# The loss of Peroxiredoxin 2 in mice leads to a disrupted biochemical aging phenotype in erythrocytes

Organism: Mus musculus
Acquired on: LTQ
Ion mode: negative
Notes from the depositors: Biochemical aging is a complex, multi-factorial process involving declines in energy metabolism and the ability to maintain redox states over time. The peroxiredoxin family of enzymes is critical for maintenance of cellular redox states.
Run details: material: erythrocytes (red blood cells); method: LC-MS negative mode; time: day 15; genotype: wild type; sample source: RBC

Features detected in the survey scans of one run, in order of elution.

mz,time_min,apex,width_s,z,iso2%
459.1,1.43,1.6e3,2,-,-
270.1,1.43,2.3e3,3,-,-
156.2,1.44,2.0e3,29,-,-
207.1,1.45,4.6e3,2,-,-
377.1,1.46,1.0e4,2,1,9
188.1,1.46,2.1e3,5,-,-
286.1,1.46,9.9e2,4,-,-
224.1,1.47,8.9e3,2,1,-
246.7,1.47,2.0e3,6,-,-
285.7,1.47,1.4e3,4,-,-
308.0,1.47,9.8e2,3,-,-
295.2,1.47,9.7e2,7,-,-
261.1,1.49,1.5e3,11,-,-
651.9,1.49,1.2e3,2,-,-
328.6,1.49,1.1e3,5,-,-
222.4,1.50,2.1e3,9,-,-
246.0,1.50,1.6e3,15,-,-
512.0,1.50,1.4e3,2,1,-
247.0,1.50,1.1e3,6,-,-
287.0,1.50,9.8e2,6,-,-
203.0,1.51,1.4e3,21,-,-
228.0,1.52,5.3e3,2,-,-
302.1,1.52,3.5e3,2,1,-
257.2,1.52,1.4e3,4,-,-
301.1,1.52,1.0e3,9,-,-
254.5,1.53,7.9e3,40,-,-
267.1,1.53,2.3e3,3,-,-
316.5,1.53,1.7e3,11,-,-
208.1,1.53,1.3e3,5,-,-
244.1,1.53,1.3e3,12,-,-
378.2,1.53,2.1e3,2,-,-
363.2,1.54,5.4e3,2,-,-
237.2,1.54,2.1e3,2,-,-
259.1,1.56,4.2e3,2,1,-
271.2,1.56,1.5e3,3,-,-
120.3,1.56,2.4e3,5,-,-
222.2,1.56,1.9e3,2,-,-
206.1,1.56,1.9e3,2,-,-
352.0,1.56,1.1e3,2,-,-
353.2,1.57,2.5e3,2,1,27
240.1,1.57,1.4e3,3,-,-
333.5,1.58,1.3e3,3,-,-
252.4,1.59,1.4e3,5,-,-
226.2,1.59,1.0e3,18,-,-
238.8,1.60,1.1e3,3,-,-
469.1,1.60,1.0e3,2,-,-
328.1,1.61,1.1e3,3,-,-
244.9,1.62,2.7e3,13,-,-
222.4,1.63,2.1e3,4,-,-
410.1,1.63,2.4e3,2,-,-
420.1,1.63,2.3e3,5,1,22
258.2,1.63,1.1e3,6,-,-
264.1,1.65,9.8e2,8,-,-
528.9,1.66,2.7e3,3,1,16
236.1,1.66,3.4e3,2,-,-
160.3,1.66,1.8e3,12,-,-
365.3,1.67,1.0e3,3,-,-
398.2,1.68,2.9e3,2,1,-
228.1,1.68,2.5e3,3,-,-
381.0,1.68,1.3e3,1,-,-
373.2,1.68,1.2e3,3,-,-
301.1,1.68,1.2e3,4,-,-
156.4,1.69,2.0e3,6,-,-
251.1,1.70,3.4e3,2,-,-
498.0,1.70,1.3e3,2,1,-
246.9,1.70,1.3e3,9,-,-
223.0,1.71,1.8e3,5,-,-
260.9,1.71,1.5e3,13,-,-
383.2,1.72,1.8e3,2,1,-
443.0,1.73,3.1e3,2,1,17
513.1,1.73,1.4e3,3,-,-
328.4,1.73,1.4e3,12,-,-
258.8,1.73,9.8e2,7,-,-
662.2,1.74,1.4e3,2,-,-
242.2,1.75,1.4e3,3,-,-
421.0,1.75,1.1e3,4,1,-
249.1,1.77,1.0e3,17,-,-
266.4,1.78,1.2e3,7,-,-
329.5,1.79,1.0e3,4,-,-
390.1,1.80,1.2e3,2,1,-
222.8,1.80,1.8e3,4,-,-
457.0,1.81,1.7e3,2,1,-
518.8,1.81,1.0e3,4,1,-
286.6,1.81,9.9e2,8,-,-
433.9,1.82,1.8e3,3,-,-
498.0,1.82,1.6e3,2,1,-
316.5,1.83,1.4e3,7,-,-
341.2,1.84,2.4e3,2,-,-
210.1,1.84,1.5e3,2,-,-
193.1,1.85,6.7e3,2,-,-
250.7,1.85,1.6e3,3,-,-
267.2,1.86,1.3e3,6,-,-
350.7,1.86,9.7e2,3,-,-
156.2,1.86,1.7e3,8,-,-
250.3,1.86,1.4e3,5,-,-
570.3,1.86,1.2e3,2,1,-
244.2,1.87,1.1e3,10,-,-
328.9,1.87,1.0e3,8,-,-
218.0,1.88,4.5e3,4,-,-
239.1,1.88,2.4e3,3,-,-
272.0,1.88,2.3e3,3,-,-
233.1,1.89,5.5e3,2,-,-
205.0,1.89,2.4e3,3,-,-
208.1,1.89,2.3e3,2,-,-
715.3,1.89,1.5e3,2,-,-
562.3,1.89,1.4e3,3,1,-
578.3,1.89,1.3e3,2,1,-
216.2,1.89,1.1e3,8,-,-
367.2,1.90,4.0e3,3,1,-
170.2,1.90,3.5e3,3,-,-
232.2,1.90,3.0e3,3,-,-
217.2,1.90,2.7e3,3,-,-
268.1,1.90,2.0e3,3,-,-
210.2,1.90,1.4e3,2,-,-
256.2,1.90,4.0e3,5,-,-
359.2,1.90,1.3e3,3,1,-
450.9,1.90,1.1e3,5,1,-
345.6,1.90,9.8e2,3,-,-
120.4,1.91,2.6e3,17,-,-
528.9,1.92,2.9e3,2,1,-
363.0,1.92,9.6e2,6,-,-
478.8,1.93,1.7e3,3,1,-
204.2,1.93,1.3e3,7,-,-
519.9,1.93,1.1e3,2,-,-
434.3,1.93,5.1e3,2,-,-
377.1,1.93,2.8e3,2,1,-
345.1,1.93,2.0e3,2,1,-
518.9,1.93,1.7e3,3,-,-
236.9,1.93,1.2e3,7,-,-
265.0,1.93,1.2e3,5,-,-
480.6,1.93,9.9e2,2,-,-
295.2,1.94,5.8e3,2,1,-
223.1,1.94,4.1e3,2,1,-
328.8,1.94,1.0e3,4,-,-
443.0,1.95,2.9e3,3,1,-
221.1,1.95,1.6e3,3,-,-
441.2,1.95,1.4e3,1,-,-
220.3,1.95,1.3e3,3,-,-
758.2,1.96,1.1e3,2,1,-
156.3,1.96,1.7e3,7,-,-
178.1,1.98,4.1e3,2,-,-
528.9,1.98,2.1e3,2,-,-
246.4,1.99,1.6e3,6,-,-
267.0,2.00,1.4e3,3,-,-
328.3,2.00,1.0e3,4,-,-
244.9,2.01,2.3e3,11,-,-
297.2,2.02,2.5e3,3,-,-
188.1,2.03,1.8e3,6,-,-
300.6,2.03,1.1e3,4,-,-
264.3,2.03,1.1e3,9,-,-
445.1,2.04,1.1e3,1,1,-
444.1,2.05,2.3e3,4,-,-
465.1,2.05,1.7e3,4,-,-
427.0,2.06,1.6e3,5,1,29
311.3,2.06,9.8e2,9,-,-
427.1,2.07,2.1e3,4,1,23
443.0,2.08,1.1e4,2,-,-
138.1,2.09,5.7e3,3,-,-
471.0,2.09,1.2e3,2,-,-
316.6,2.10,1.3e3,8,-,-
228.9,2.10,4.4e3,9,-,-
156.4,2.10,1.8e3,5,-,-
222.0,2.11,3.5e3,3,-,-
758.1,2.11,1.4e3,2,-,-
485.3,2.13,1.6e3,2,-,-
120.3,2.13,2.8e3,3,-,-
259.1,2.14,1.1e3,7,-,-
291.3,2.14,1.0e3,2,-,-
269.3,2.15,6.5e3,3,-,-
292.0,2.15,5.4e3,3,1,-
627.6,2.15,4.8e3,3,-,-
478.3,2.15,3.8e3,2,-,-
225.1,2.15,3.4e3,2,-,-
834.8,2.15,2.5e3,3,1,-
244.2,2.15,2.3e3,2,-,-
267.5,2.15,2.2e3,3,-,-
246.9,2.15,1.9e3,2,-,-
285.3,2.15,1.6e3,3,-,-
312.1,2.15,1.5e3,2,-,-
622.8,2.15,1.5e3,2,-,-
311.1,2.15,1.3e3,3,-,-
646.8,2.15,1.2e3,3,-,-
477.3,2.15,1.1e3,3,-,-
663.8,2.15,1.1e3,4,1,-
461.4,2.15,1.1e3,3,-,-
460.9,2.15,1.0e3,4,-,-
252.8,2.16,7.6e3,3,-,-
439.3,2.16,6.5e3,3,1,9
624.3,2.16,6.4e3,3,-,-
939.5,2.16,3.3e3,2,-,-
271.0,2.16,2.5e3,2,-,-
647.9,2.16,2.2e3,3,1,-
268.6,2.16,2.1e3,3,-,-
834.3,2.16,1.7e3,3,-,-
308.0,2.16,1.6e3,3,-,-
461.9,2.16,1.2e3,3,-,-
455.2,2.16,1.1e3,3,-,-
623.6,2.16,1.1e3,4,-,-
274.4,2.16,1.1e3,7,-,-
856.6,2.16,1.1e3,5,-,-
462.9,2.16,1.0e3,3,-,-
329.7,2.16,9.8e2,10,-,-
339.2,2.16,6.1e3,3,1,-
268.3,2.16,2.7e3,3,-,-
189.1,2.16,2.6e3,3,-,-
306.1,2.16,1.5e3,9,-,-
647.3,2.17,2.2e3,3,-,-
241.8,2.17,1.2e3,2,-,-
203.0,2.18,1.4e3,4,-,-
438.3,2.18,1.4e3,3,-,-
670.4,2.18,1.3e3,2,1,-
878.8,2.18,1.0e3,4,-,-
669.4,2.18,9.8e2,2,-,-
267.1,2.19,1.1e3,5,-,-
170.2,2.21,1.9e3,6,-,-
313.9,2.21,1.1e3,6,-,-
417.2,2.22,2.9e3,2,1,-
222.3,2.22,1.4e3,3,-,-
179.1,2.23,6.0e3,3,-,-
120.4,2.23,3.2e3,2,-,-
215.2,2.23,2.1e3,3,-,-
381.2,2.23,2.0e3,2,1,-
180.1,2.23,1.7e3,9,-,-
192.1,2.24,2.4e3,3,-,-
239.0,2.24,1.7e3,6,-,-
191.1,2.25,3.9e3,2,-,-
784.1,2.25,2.5e3,2,1,-
246.1,2.25,2.0e3,4,-,-
250.3,2.28,1.3e3,7,-,-
202.2,2.28,1.1e3,13,-,-
333.5,2.28,1.5e3,6,-,-
312.7,2.29,1.4e3,4,-,-
264.2,2.29,1.2e3,6,-,-
299.2,2.29,1.1e3,4,-,-
266.8,2.29,1.0e3,4,-,-
328.2,2.30,1.0e3,10,-,-
417.3,2.31,1.8e3,2,-,-
350.4,2.31,1.1e3,4,-,-
301.1,2.32,9.7e2,5,-,-
391.1,2.34,4.0e3,2,1,-
250.3,2.35,1.9e3,4,-,-
316.4,2.35,1.5e3,8,-,-
328.7,2.35,1.6e3,10,-,-
383.2,2.36,6.8e3,2,-,-
228.3,2.36,2.3e3,12,-,-
197.1,2.36,1.9e3,39,-,-
270.2,2.37,1.6e3,6,-,-
485.0,2.38,1.1e3,3,-,-
476.1,2.38,1.1e3,2,1,-
364.2,2.39,1.6e3,34,-,-
311.5,2.40,1.1e3,2,-,-
295.3,2.41,1.5e3,4,1,-
372.8,2.42,1.1e3,6,-,-
573.3,2.42,1.0e3,3,-,-
286.9,2.42,9.9e2,9,-,-
274.9,2.43,1.1e3,18,-,-
312.4,2.44,1.2e3,12,-,-
267.9,2.44,1.0e3,3,-,-
238.1,2.45,3.4e3,2,-,-
206.1,2.45,3.0e3,2,-,-
210.1,2.45,2.0e3,3,-,-
476.1,2.45,1.3e3,2,-,-
257.3,2.45,9.6e2,3,-,-
252.2,2.45,1.1e3,6,-,-
418.3,2.46,1.3e3,4,1,-
259.0,2.46,1.0e3,24,-,-
558.8,2.47,7.4e3,3,1,-
279.2,2.47,3.4e3,3,1,-
560.9,2.47,2.6e3,3,1,-
250.4,2.47,1.7e3,4,-,-
417.3,2.47,1.7e3,4,-,-
581.0,2.47,1.3e3,3,1,-
265.1,2.47,9.8e2,6,-,-
246.0,2.48,1.5e3,6,-,-
272.1,2.49,1.7e3,3,-,-
204.4,2.49,1.1e3,2,-,-
343.1,2.49,9.9e2,2,-,-
126.2,2.50,9.6e3,2,-,-
267.0,2.50,1.2e3,4,-,-
328.3,2.52,1.3e3,4,-,-
427.3,2.53,6.5e3,2,-,-
148.1,2.54,2.9e3,3,-,-
363.7,2.54,1.2e3,2,-,-
216.1,2.55,2.0e3,2,-,-
242.3,2.55,1.3e3,12,-,-
333.8,2.55,1.1e3,7,-,-
248.1,2.55,9.9e2,2,-,-
312.8,2.56,1.6e3,10,-,-
418.3,2.56,1.0e3,2,-,-
272.9,2.57,1.2e3,4,-,-
362.2,2.58,1.2e3,1,-,-
328.9,2.58,1.1e3,3,-,-
373.1,2.58,1.9e3,6,-,-
246.0,2.58,1.6e3,2,-,-
244.3,2.59,1.3e3,5,-,-
356.6,2.60,1.3e3,7,-,-
156.3,2.61,1.4e3,13,-,-
439.1,2.61,1.2e3,2,-,-
363.2,2.61,1.2e3,9,-,-
247.0,2.61,1.2e3,2,-,-
417.5,2.61,1.0e3,2,-,-
289.0,2.61,1.0e3,6,-,-
240.1,2.62,1.5e3,2,-,-
389.1,2.64,4.4e3,2,1,-
194.1,2.65,1.9e3,3,-,-
300.7,2.66,1.0e3,6,-,-
448.9,2.66,9.8e2,4,-,-
286.8,2.67,3.8e3,4,1,-
225.1,2.67,2.4e3,4,-,-
301.2,2.67,1.4e3,5,-,-
471.3,2.68,6.7e3,1,1,7
372.7,2.69,1.2e3,5,-,-
309.0,2.69,1.0e3,2,-,-
312.6,2.70,1.9e3,11,-,-
417.2,2.70,1.7e3,6,-,-
328.5,2.70,1.7e3,12,-,-
418.3,2.70,1.4e3,3,1,-
144.4,2.71,2.6e3,3,-,-
434.5,2.71,1.0e3,8,-,-
258.6,2.71,1.0e3,3,-,-
187.1,2.71,5.7e3,2,-,-
242.9,2.71,1.6e3,7,-,-
286.4,2.71,1.0e3,5,-,-
350.6,2.72,1.5e3,4,-,-
267.0,2.72,1.2e3,4,-,-
372.4,2.72,1.1e3,10,-,-
206.2,2.74,1.5e3,8,-,-
312.2,2.74,1.3e3,3,-,-
238.1,2.75,4.0e3,2,-,-
266.7,2.75,1.9e3,7,-,-
367.1,2.75,1.3e3,4,1,-
440.4,2.75,1.1e3,14,-,-
203.0,2.76,2.7e3,7,-,-
374.4,2.76,1.3e3,5,-,-
460.1,2.77,2.5e3,2,1,-
250.2,2.77,1.2e3,8,-,-
462.2,2.77,9.7e2,3,-,-
311.4,2.78,1.4e3,10,-,-
217.1,2.78,1.2e3,13,-,-
326.3,2.78,1.1e3,4,-,-
574.2,2.78,9.8e2,3,-,-
178.1,2.78,1.3e4,2,-,-
177.1,2.78,3.5e3,3,-,-
364.3,2.78,1.6e3,3,-,-
264.2,2.78,1.2e3,4,-,-
191.1,2.80,3.3e3,2,-,-
334.6,2.80,2.6e3,9,-,-
120.3,2.80,2.1e3,5,-,-
237.1,2.80,1.4e3,21,-,-
278.3,2.81,1.0e3,6,-,-
515.3,2.82,6.1e3,2,1,-
413.2,2.82,5.3e3,2,1,20
250.8,2.82,2.8e3,22,1,-
329.5,2.82,1.4e3,6,-,-
435.2,2.82,1.2e3,3,-,-
195.0,2.83,2.0e3,16,-,-
558.8,2.84,3.6e3,2,1,-
279.2,2.84,2.1e3,4,-,-
560.9,2.84,1.8e3,3,1,25
363.3,2.84,1.0e3,4,-,-
228.8,2.85,6.9e3,30,-,-
328.4,2.85,1.3e3,5,-,-
440.6,2.85,1.0e3,5,-,-
144.3,2.85,3.3e3,14,-,-
333.7,2.85,1.6e3,6,-,-
280.6,2.85,1.1e3,5,-,-
468.7,2.88,5.1e3,2,1,-
212.3,2.88,3.4e3,5,-,-
470.8,2.88,2.3e3,2,-,-
273.2,2.88,1.5e3,3,-,-
325.2,2.88,1.0e3,3,-,-
270.1,2.89,9.6e3,2,1,-
421.1,2.89,8.7e3,3,1,20
330.6,2.89,3.7e3,2,-,-
272.1,2.89,3.4e3,2,-,-
820.9,2.89,2.6e3,2,-,-
306.1,2.89,1.7e3,3,-,-
210.1,2.89,1.7e3,5,-,-
251.2,2.89,1.4e3,1,-,-
995.2,2.89,1.4e3,2,-,-
221.3,2.89,1.3e3,2,-,-
160.2,2.89,1.2e3,8,-,-
384.2,2.89,1.2e3,3,-,-
512.9,2.89,1.2e3,3,-,-
321.5,2.89,1.1e3,3,-,-
294.1,2.89,1.0e3,3,-,-
236.0,2.90,9.7e3,2,-,-
282.0,2.90,8.4e3,4,-,-
257.5,2.90,6.6e3,2,-,-
215.3,2.90,5.6e3,2,-,-
284.1,2.90,4.6e3,3,1,-
214.2,2.90,4.3e3,4,-,-
223.1,2.90,2.7e3,3,-,-
238.0,2.90,2.3e3,3,-,-
274.3,2.90,1.9e3,4,-,-
622.3,2.90,1.6e3,3,-,-
494.9,2.90,1.4e3,3,-,-
439.3,2.90,1.4e3,3,-,-
643.8,2.90,1.3e3,3,1,-
996.5,2.90,1.2e3,3,-,-
